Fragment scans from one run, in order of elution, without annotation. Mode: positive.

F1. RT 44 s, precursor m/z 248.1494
234.1097 (3), 163.0390 (100), 145.0276 (23), 135.0438 (32), 133.0130 (2), 117.0336 (12), 107.0476 (3), 89.0400 (3)

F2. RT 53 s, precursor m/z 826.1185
623.0308 (15), 622.0292 (100), 205.0966 (11), 189.0744 (3), 188.0703 (26), 146.0601 (2)

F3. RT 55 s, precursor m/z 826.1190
623.0315 (14), 622.0283 (100), 205.0969 (12), 189.0741 (4), 188.0704 (26)

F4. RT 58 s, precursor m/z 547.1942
366.0849 (9), 365.0829 (37), 205.0991 (22), 189.0734 (5), 188.0702 (100), 170.0592 (5), 163.0386 (8), 159.0891 (4), 146.0589 (16)

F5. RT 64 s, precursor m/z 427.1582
427.1577 (100), 399.0608 (7), 273.0281 (10), 268.1699 (6), 265.0992 (5), 237.0304 (9), 219.0195 (10), 203.0518 (7), 177.0547 (6), 163.0379 (4)

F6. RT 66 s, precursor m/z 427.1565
427.1590 (100), 399.0600 (31), 333.0338 (11), 273.0301 (35), 255.0193 (14), 247.0889 (8), 237.0290 (63), 219.0170 (50), 203.0574 (10), 201.0081 (22), 170.9969 (11), 146.9970 (8), 110.9741 (13), 98.9746 (23)

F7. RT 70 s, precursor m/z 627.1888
625.0386 (15), 624.0332 (92), 560.0223 (6), 542.0105 (9), 395.9736 (7), 366.0824 (6), 365.0831 (58), 286.0938 (8), 285.0956 (100), 185.0413 (34)

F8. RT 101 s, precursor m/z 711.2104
368.1035 (19), 367.1004 (100), 366.0857 (3), 365.0865 (18)

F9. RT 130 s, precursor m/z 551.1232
429.0696 (11), 411.0662 (10), 405.0708 (5), 393.0496 (5), 341.0583 (5), 273.0294 (9), 196.0899 (10), 195.0878 (36), 164.0418 (11), 163.0392 (100), 145.0282 (13), 135.0430 (11)

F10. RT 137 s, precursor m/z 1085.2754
455.1525 (2), 379.0863 (4), 378.0854 (21), 377.0861 (100), 215.0490 (2), 163.0392 (11)

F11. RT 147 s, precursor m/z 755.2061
416.1018 (5), 415.0923 (22), 399.0858 (16), 398.0826 (19), 397.0815 (100), 381.1162 (10), 271.0463 (5)

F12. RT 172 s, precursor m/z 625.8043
624.0353 (16), 623.0327 (100), 622.0282 (48), 559.0188 (4), 558.0155 (4), 541.0065 (8), 540.0048 (8), 498.3020 (8), 478.9922 (4), 477.9901 (5), 385.2209 (4), 379.1003 (4), 357.1769 (4), 244.1289 (4)

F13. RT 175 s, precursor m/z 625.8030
624.0347 (16), 623.0318 (100), 622.0278 (52), 559.0175 (3), 558.0170 (4), 541.0076 (7), 540.0073 (10), 498.3042 (2), 478.9876 (2), 477.9906 (4), 475.9940 (2), 455.9909 (3), 393.9711 (4), 351.9606 (2)

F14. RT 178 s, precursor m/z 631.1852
631.1875 (100), 480.1425 (11), 479.1394 (31), 317.0917 (8), 163.0380 (6)

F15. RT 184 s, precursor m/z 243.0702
237.0282 (100), 219.0190 (71), 201.0072 (34), 189.0079 (12), 177.0054 (10), 170.9951 (10), 161.0089 (9), 158.9976 (10), 143.0002 (9), 128.9855 (17), 110.9751 (20), 105.0693 (81), 103.0534 (12), 98.9748 (26)

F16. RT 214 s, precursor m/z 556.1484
512.1822 (8), 511.1797 (42), 469.1691 (7), 307.1157 (4), 273.0771 (6), 266.0689 (16), 248.0587 (27), 230.0483 (6), 188.0379 (16), 171.0106 (4), 154.0215 (10), 153.0176 (100), 146.0267 (26), 100.0206 (5)

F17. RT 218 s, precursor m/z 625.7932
625.7913 (7), 624.0327 (17), 623.0319 (100), 622.0284 (51), 617.2843 (5), 616.7854 (6), 541.0068 (8), 540.0056 (11), 536.7655 (6), 536.2639 (16), 535.7603 (31), 477.9904 (6), 457.7068 (7), 457.2035 (11)

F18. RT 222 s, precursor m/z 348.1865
294.1906 (4), 293.1859 (22), 223.1156 (8), 222.1122 (68), 165.0544 (10), 137.0597 (5), 129.1379 (5), 124.0466 (6), 123.0438 (100), 112.1115 (5)

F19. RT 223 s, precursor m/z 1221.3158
611.1613 (3), 466.1075 (5), 465.1034 (18), 305.0552 (3), 304.0536 (16), 303.0500 (100), 147.0648 (3), 129.0541 (2)

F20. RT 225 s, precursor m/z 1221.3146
1211.6097 (2), 1210.5897 (10), 622.1777 (6), 621.1794 (24), 616.7844 (3), 611.1614 (3), 466.1071 (4), 465.1028 (16), 304.0551 (19), 303.0496 (100), 147.0645 (3), 129.0533 (5), 85.0294 (2)

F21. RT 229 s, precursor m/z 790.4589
774.4583 (12), 773.4525 (50), 772.4481 (100), 756.4455 (6), 755.4412 (27), 754.4390 (55), 611.3945 (6), 610.3972 (10), 594.3937 (7), 593.3875 (38), 592.3843 (83), 436.2783 (5), 435.2744 (21), 255.2101 (14)

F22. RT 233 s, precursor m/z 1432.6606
1432.6619 (100), 1430.6392 (6), 1374.6449 (3), 1373.6450 (6), 1372.6375 (11), 1108.5590 (2), 1091.5471 (2), 1090.5388 (4), 1048.5243 (2), 1031.5370 (2), 1030.5150 (3), 400.2404 (2), 163.0577 (2), 163.0370 (2)

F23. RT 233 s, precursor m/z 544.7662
544.7617 (8), 536.7628 (25), 536.2627 (61), 535.7606 (100), 527.2465 (5), 526.7578 (8), 458.2068 (8), 457.7085 (24), 457.2070 (57), 448.3425 (10), 430.3288 (15), 255.2086 (7), 163.0389 (8), 161.1319 (9)

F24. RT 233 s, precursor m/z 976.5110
976.5113 (100), 974.4995 (17), 917.4958 (9), 916.4913 (19), 914.4713 (4), 814.4628 (4), 652.4018 (3), 634.3934 (7), 592.3846 (6), 575.3755 (4), 574.3729 (10), 435.2726 (3), 255.2096 (3), 163.0384 (15)

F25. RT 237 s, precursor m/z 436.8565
423.0824 (14), 410.3026 (6), 381.0689 (10), 363.0598 (16), 345.0480 (7), 279.0405 (9), 274.0784 (11), 273.0764 (100), 253.1942 (5), 237.0262 (11), 219.0178 (12), 158.9960 (5), 153.0179 (31), 147.0442 (19)

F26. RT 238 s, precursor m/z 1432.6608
1432.6616 (87), 1373.6422 (6), 1372.6399 (10), 1300.6138 (5), 1273.6150 (10), 1272.6119 (32), 1271.6107 (71), 1270.6085 (100), 1212.5989 (4), 1211.5955 (8), 1210.5863 (16), 1090.5492 (4), 1048.5437 (4), 1030.5233 (5)

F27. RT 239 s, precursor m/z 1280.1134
1274.6211 (2), 1273.6184 (9), 1272.6143 (29), 1271.6110 (69), 1270.6069 (100), 1212.5928 (6), 1211.5906 (13), 1210.5863 (21), 1091.5450 (3), 1090.5454 (4), 1048.5336 (3), 1031.5228 (2), 1030.5231 (3)

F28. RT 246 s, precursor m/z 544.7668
544.7681 (8), 537.2651 (5), 536.7652 (21), 536.2633 (62), 535.7614 (100), 526.7556 (4), 458.2089 (8), 457.7074 (23), 457.2064 (45), 448.3437 (5), 430.3322 (8), 255.2105 (4), 161.1321 (7), 145.0497 (4)

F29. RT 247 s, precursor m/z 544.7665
544.7650 (6), 537.2670 (6), 536.7640 (23), 536.2621 (68), 535.7613 (100), 528.2658 (5), 527.7620 (11), 527.2499 (5), 458.2109 (8), 457.7082 (28), 457.2067 (62), 430.3302 (8), 255.2101 (7), 161.1327 (9)

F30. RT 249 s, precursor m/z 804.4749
774.5084 (5), 774.4460 (10), 773.4503 (58), 772.4476 (100), 756.4465 (8), 755.4441 (21), 754.4373 (44), 610.3961 (11), 593.3926 (29), 592.3856 (72), 542.7473 (7), 436.2751 (6), 435.2762 (12), 255.2120 (16)

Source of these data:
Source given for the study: food metagenome
Instrument: maXis
Extract: ethanol
Material: food and beverage
Method: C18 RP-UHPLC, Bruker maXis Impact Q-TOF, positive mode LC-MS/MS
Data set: Global Foodomics dataset 3500
Accession: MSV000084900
